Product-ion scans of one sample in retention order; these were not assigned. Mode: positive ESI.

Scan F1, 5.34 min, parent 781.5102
strong (>30%): 567.3134 707.4371 781.5095
medium (5-30%): 301.0792 315.0955 373.1017 413.2086 487.3722 495.2902 496.2939 554.3050 568.3137 609.3624 623.3792 637.3921 665.4246 666.4292 695.4387 708.4407 763.5001 764.5005 779.4912

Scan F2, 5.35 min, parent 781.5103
strong (>30%): 567.3136 707.4360 781.5103
medium (5-30%): 301.0773 315.0947 373.1045 413.2079 487.3719 495.2897 496.2917 554.3047 568.3157 609.3600 623.3766 637.3915 665.4248 666.4301 695.4346 708.4374 709.4399 763.4976 764.5020

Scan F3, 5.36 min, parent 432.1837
strong (>30%): 396.2057 398.2039 432.1834
medium (5-30%): 126.0113 169.0346 182.0441 360.2266 397.2091 399.2084
weak (<5%): 168.0271 170.0398 338.1623

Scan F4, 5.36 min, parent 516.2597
strong (>30%): 398.2755 434.2546
medium (5-30%): 341.2002 362.2979 369.2331 399.2794 400.2749 435.2541 436.2511 480.2831
weak (<5%): 363.3014 401.2761 415.2763 425.2999 437.2520 443.3062 444.3038 481.2816 482.2758 516.2552

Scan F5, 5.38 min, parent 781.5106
strong (>30%): 567.3124 707.4355 781.5106
medium (5-30%): 301.0779 373.1022 413.2081 487.3727 495.2898 496.2929 541.2957 554.3064 568.3163 609.3607 623.3763 637.3915 665.4254 666.4299 695.4338 708.4387 709.4415 763.4975 764.5019

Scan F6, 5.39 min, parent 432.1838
strong (>30%): 396.2056 398.2036 432.1833
medium (5-30%): 126.0112 169.0347 182.0436 338.1624 360.2270 397.2091 399.2061
weak (<5%): 113.0024 168.0268 170.0397 340.1568

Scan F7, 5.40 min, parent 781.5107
strong (>30%): 567.3129 707.4365 708.4400 781.5097
medium (5-30%): 301.0782 385.1770 413.2094 453.2067 495.2902 496.2939 554.3040 568.3170 609.3629 623.3773 637.3926 665.4244 666.4297 679.4038 695.4364 709.4436 763.4984 764.5048

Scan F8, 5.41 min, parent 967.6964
strong (>30%): 967.6949
weak (<5%): 173.1331

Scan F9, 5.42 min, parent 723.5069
strong (>30%): 135.0924 251.1856 311.2470 325.2280 419.3452 493.3851 545.4562 561.4492 562.4556 563.4637
medium (5-30%): 95.0555 109.0731 121.0750 127.0128 149.1090 257.1623 297.2307 312.2517 345.2342 401.3340 494.3885 723.5039

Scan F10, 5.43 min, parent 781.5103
strong (>30%): 707.4359 708.4391 781.5095
medium (5-30%): 301.0782 373.1037 385.1756 413.2090 457.2006 495.2900 496.2935 554.3035 567.3133 568.3149 609.3608 637.3912 638.3979 665.4225 679.4037 680.4080 709.4435 763.4982 764.5026

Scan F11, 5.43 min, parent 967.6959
strong (>30%): 967.6952
weak (<5%): 173.1319

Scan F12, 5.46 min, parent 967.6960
strong (>30%): 967.6964
weak (<5%): 115.0840 173.1318

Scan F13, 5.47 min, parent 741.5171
strong (>30%): 251.1860 311.2474 325.2277 561.4494
medium (5-30%): 95.0558 109.0735 121.0740 123.0907 135.0927 149.1091 229.1270 237.2060 252.1905 257.1606 312.2503 326.2323 465.3533 493.3857 562.4530 738.4878 739.4958
weak (<5%): 223.1895

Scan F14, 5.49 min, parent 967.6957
strong (>30%): 967.6957
weak (<5%): 173.1331 965.6774

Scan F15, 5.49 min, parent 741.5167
strong (>30%): 251.1864 311.2477 325.2277 561.4496
medium (5-30%): 109.0729 229.1283 237.2068 252.1904 312.2513 326.2310 465.3536 562.4521 738.4865 739.4913
weak (<5%): 95.0556 123.0910 135.0925 223.1894 233.1752 257.1606 466.3578 563.4571

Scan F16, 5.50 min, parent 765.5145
strong (>30%): 763.4995 765.5138
medium (5-30%): 495.2905 509.2704
weak (<5%): 291.1820 496.2938 510.2753 511.2873

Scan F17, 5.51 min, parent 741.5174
strong (>30%): 251.1863 311.2474 325.2272 561.4497 562.4532
medium (5-30%): 95.0557 109.0729 123.0910 149.1094 155.0836 167.1225 223.1900 229.1275 237.2066 252.1893 312.2511 326.2308 465.3535 563.4576 738.4860
weak (<5%): 121.0745 135.0925

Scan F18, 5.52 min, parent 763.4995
strong (>30%): 763.4990
medium (5-30%): 495.2902 509.2690
weak (<5%): 237.2059 243.0678 251.1861 291.1808 292.1823 309.2321 311.2469 312.2502 325.2283 326.2309 496.2931 497.2979 510.2716 511.2846 545.4555 563.4592 601.4432 761.7050

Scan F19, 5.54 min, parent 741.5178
strong (>30%): 251.1863 311.2478 325.2277 561.4500 562.4534
medium (5-30%): 95.0555 109.0733 149.1090 155.0837 167.1219 223.1895 233.1750 252.1897 312.2511 326.2305 465.3519 563.4585 738.4860
weak (<5%): 123.0908 135.0922 205.1780 229.1276

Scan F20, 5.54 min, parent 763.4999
strong (>30%): 763.4995
medium (5-30%): 495.2893 509.2702
weak (<5%): 251.1880 291.1823 292.1832 311.2472 312.2515 496.2927 510.2733 511.2829

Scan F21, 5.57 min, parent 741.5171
strong (>30%): 251.1864 311.2477 325.2276 561.4501 562.4542
medium (5-30%): 95.0553 109.0731 121.0753 135.0927 141.1029 155.0843 223.1893 233.1749 237.2060 252.1890 312.2509 326.2312 563.4577
weak (<5%): 123.0903 149.1088 205.1773 738.4903

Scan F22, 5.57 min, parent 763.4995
strong (>30%): 763.4995
medium (5-30%): 495.2901 509.2696
weak (<5%): 291.1821 292.1837 311.2475 312.2509 325.2283 473.3065 496.2928 510.2751 511.2798 562.4501 563.4543 601.4435

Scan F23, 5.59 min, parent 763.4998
strong (>30%): 763.4987
medium (5-30%): 495.2892 509.2700
weak (<5%): 291.1815 311.2469 312.2507 496.2924 497.2967 510.2721 511.2747 601.4443 760.6959

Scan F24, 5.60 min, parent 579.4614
strong (>30%): 223.1903 251.1871 311.2471 325.2274 561.4476
medium (5-30%): 81.0375 95.0550 97.0344 109.0729 121.0745 125.0698 135.0927 137.1098 141.1039 149.1091 155.0840 224.1934 252.1895 308.1645 312.2518 326.2307 562.4536

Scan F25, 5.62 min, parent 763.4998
strong (>30%): 763.4990
medium (5-30%): 495.2903 509.2706
weak (<5%): 291.1816 292.1858 311.2480 312.2525 313.2597 496.2941 497.2976 510.2732 601.4421

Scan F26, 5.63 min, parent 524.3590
strong (>30%): 524.3582
weak (<5%): 115.0846 173.1320 522.3734 522.5910

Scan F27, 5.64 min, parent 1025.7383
strong (>30%): 1025.7383
weak (<5%): 115.0854 173.1334 607.2944 608.2944 629.2715 630.2770 645.2720

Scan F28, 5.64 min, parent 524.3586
strong (>30%): 524.3582
weak (<5%): 115.0848 173.1353

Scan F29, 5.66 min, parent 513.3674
strong (>30%): 115.0850 117.0639 173.1326
medium (5-30%): 80.9993 101.0672 174.1356 175.1113 231.1793 233.1589 311.2111 366.3271 369.2540 371.2319 387.2648 399.2638 413.2838 427.2993 429.2768 446.3087 485.3422 487.3238 503.3426

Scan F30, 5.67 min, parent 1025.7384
strong (>30%): 1025.7379
weak (<5%): 115.0844 173.1329 607.2900 645.2697

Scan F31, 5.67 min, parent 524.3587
strong (>30%): 524.3584
weak (<5%): 115.0846 173.1333 522.3801

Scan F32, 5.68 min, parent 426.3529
strong (>30%): 366.3289 394.3248
medium (5-30%): 162.0917 367.3325 395.3285
weak (<5%): 102.0625 144.0777 334.3035 352.3110 368.3362 426.3531

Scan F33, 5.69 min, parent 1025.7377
strong (>30%): 1025.7378
weak (<5%): 115.0845 173.1319 607.2903 1021.7827

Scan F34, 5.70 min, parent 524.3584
strong (>30%): 524.3580
weak (<5%): 115.0851 173.1340

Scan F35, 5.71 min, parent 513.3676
strong (>30%): 115.0845 173.1328
medium (5-30%): 80.9986 117.0636 174.1362 175.1112 231.1794 233.1561 255.1446 311.2082 366.3274 369.2514 370.2618 371.2336 387.2638 392.3481 427.2954 429.2744 445.3083 485.3406 487.3259 503.3527

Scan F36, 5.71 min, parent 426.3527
strong (>30%): 366.3287 394.3247
medium (5-30%): 162.0913 367.3322 395.3277
weak (<5%): 102.0617 144.0774 352.3147 368.3373 426.3489

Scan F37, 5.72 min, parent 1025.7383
strong (>30%): 1025.7373
weak (<5%): 115.0844 173.1313 607.2895 645.2719 1023.7107

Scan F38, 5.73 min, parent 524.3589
strong (>30%): 524.3581
weak (<5%): 115.0844 173.1339 522.3886

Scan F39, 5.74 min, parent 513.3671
strong (>30%): 115.0853 117.0640 173.1324
medium (5-30%): 115.0515 121.0732 174.1364 175.1142 232.1811 311.2087 313.1903 366.3293 369.2485 371.2305 387.2698 427.2956 429.2747 445.3093 485.3407 487.3200 503.3586 511.2106 511.3651

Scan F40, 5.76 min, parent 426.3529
strong (>30%): 366.3290 394.3247
medium (5-30%): 162.0896 367.3337 395.3272
weak (<5%): 102.0624 144.0780 156.0778 352.3131 368.3362 390.2789 426.3539

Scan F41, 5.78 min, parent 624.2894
strong (>30%): 622.0288
medium (5-30%): 540.0042
weak (<5%): 393.9640 455.9841 475.9913 477.9854 558.0150 564.2719 624.2899

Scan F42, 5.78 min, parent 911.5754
strong (>30%): 911.5758
weak (<5%): 121.0730 237.2056 238.2105 311.2491 329.2555 381.2587 513.3022 514.3070 607.2574 629.2697 637.2815 653.2925 675.2703 795.5240 796.5268 907.6450 908.3601 908.5419 908.6416 909.5628 909.6558

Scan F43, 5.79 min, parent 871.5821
strong (>30%): 127.0133 173.0238 219.1961 237.2060 311.2483 339.2440
medium (5-30%): 81.0011 96.9985 109.0009 121.0743 135.0917 145.0253 174.0275 238.2107 253.0607 255.2199 312.2521 329.2576 340.2455 363.2476 381.2558 593.2847

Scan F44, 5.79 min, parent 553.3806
strong (>30%): 553.3810
weak (<5%): 109.0718 115.0838 173.1326 191.1602 231.1840 355.0599 550.2855 550.6280 551.2936 551.3449 551.3889 551.6298

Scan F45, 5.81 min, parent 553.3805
strong (>30%): 553.3798
weak (<5%): 115.0830 173.1324 181.0647 223.0469 231.1778 355.0626 550.2872 550.4586 550.6257 551.2956 551.3525 551.3912 551.6315

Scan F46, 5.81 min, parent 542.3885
strong (>30%): 115.0850 173.1331
medium (5-30%): 115.0491 116.0885 117.0646 174.1360 175.1157 231.1800 233.1567 291.1852 311.2154 313.1892 369.2553 371.2314 427.2995 429.2780 445.3128 485.3427 487.3206 503.3578 516.2440 539.3664

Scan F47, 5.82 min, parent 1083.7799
strong (>30%): 1083.7808
medium (5-30%): 675.2816
weak (<5%): 115.0832 117.0643 130.0237 173.1334 174.1359 210.1317 495.2556 611.2946 676.2902 693.4492 912.5783 1080.7423

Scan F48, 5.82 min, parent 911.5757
strong (>30%): 911.5735
medium (5-30%): 908.3570
weak (<5%): 191.1616 223.0787 237.2076 238.2134 311.2464 329.2631 413.2602 499.2164 513.3011 610.2795 611.2766 907.3499 907.6376 908.5703 908.6411 909.3674 909.4336 909.5305 909.6285 909.6754

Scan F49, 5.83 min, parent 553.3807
strong (>30%): 553.3802
weak (<5%): 115.0856 117.0640 173.1320 550.2871 550.6241 551.2894 551.3553 551.6298

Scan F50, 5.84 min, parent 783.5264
strong (>30%): 497.3067 569.3293 709.4511 783.5248
medium (5-30%): 301.0763 315.0945 373.1006 413.2084 489.3860 498.3109 570.3314 611.3770 625.3948 639.4107 667.4422 697.4521 710.4554 711.4572 765.5161 766.5199 780.4980 781.5101

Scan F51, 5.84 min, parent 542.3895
strong (>30%): 115.0848 117.0642 173.1326
medium (5-30%): 80.9986 115.0471 174.1364 175.1122 231.1801 311.2110 313.1855 369.2527 371.2390 372.2315 387.2642 427.3011 429.2778 430.2802 445.3080 485.3402 487.3234 539.3487
weak (<5%): 116.0913

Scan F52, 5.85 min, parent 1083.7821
strong (>30%): 1083.7803
weak (<5%): 173.1318 174.1373 231.1842 675.2788 676.2845 693.4526 694.4600 1079.8252

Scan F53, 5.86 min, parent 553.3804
strong (>30%): 553.3801
weak (<5%): 115.0849 173.1320 550.2878 550.6277 551.2925 551.3558 551.6292

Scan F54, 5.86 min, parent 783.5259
strong (>30%): 709.4521 710.4549 781.5090 783.5253
medium (5-30%): 301.0789 315.0970 393.2906 413.2091 453.2059 489.3848 497.3047 498.3069 527.2782 569.3289 570.3315 611.3758 625.3912 639.4098 667.4411 711.4597 765.5165 766.5150

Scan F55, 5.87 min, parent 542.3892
strong (>30%): 115.0846 173.1328
medium (5-30%): 80.9988 101.0666 117.0639 174.1390 175.1125 231.1807 233.1582 255.1419 311.2092 369.2562 371.2330 372.2352 387.2672 427.3019 429.2787 445.3118 485.3426 539.3613 540.3705
weak (<5%): 99.0524

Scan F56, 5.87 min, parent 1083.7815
strong (>30%): 1083.7804
weak (<5%): 115.0858 173.1316 174.1357 693.4570 694.4639 1080.8303

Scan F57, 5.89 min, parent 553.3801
strong (>30%): 553.3799
weak (<5%): 115.0847 173.1337 550.2865 550.6236 551.2900 551.3532

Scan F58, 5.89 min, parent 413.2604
strong (>30%): 301.1289 413.2598
medium (5-30%): 170.9831 188.9970 302.1310
weak (<5%): 138.0401 171.9884 190.0010 303.1379

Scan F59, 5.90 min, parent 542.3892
strong (>30%): 115.0846 173.1329
medium (5-30%): 80.9977 99.0506 117.0636 174.1362 175.1129 231.1788 233.1591 289.2264 311.2066 313.1855 369.2541 371.2343 387.2694 388.2668 427.2985 429.2773 445.3094 485.3410 487.3212 503.3540

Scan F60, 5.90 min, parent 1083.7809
strong (>30%): 1083.7804
weak (<5%): 115.0836 173.1329 174.1346 693.4579 694.4543 1080.8260 1081.7601

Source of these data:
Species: Moorena bouillonii
MS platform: impact HD
Sample: material: cyanobacterial biomass; setting: Solomon Islands; shrimp association: shrimp; extract: dichloromethane-methanol (2:1)
Dataset: Moorena bouillonii extracts
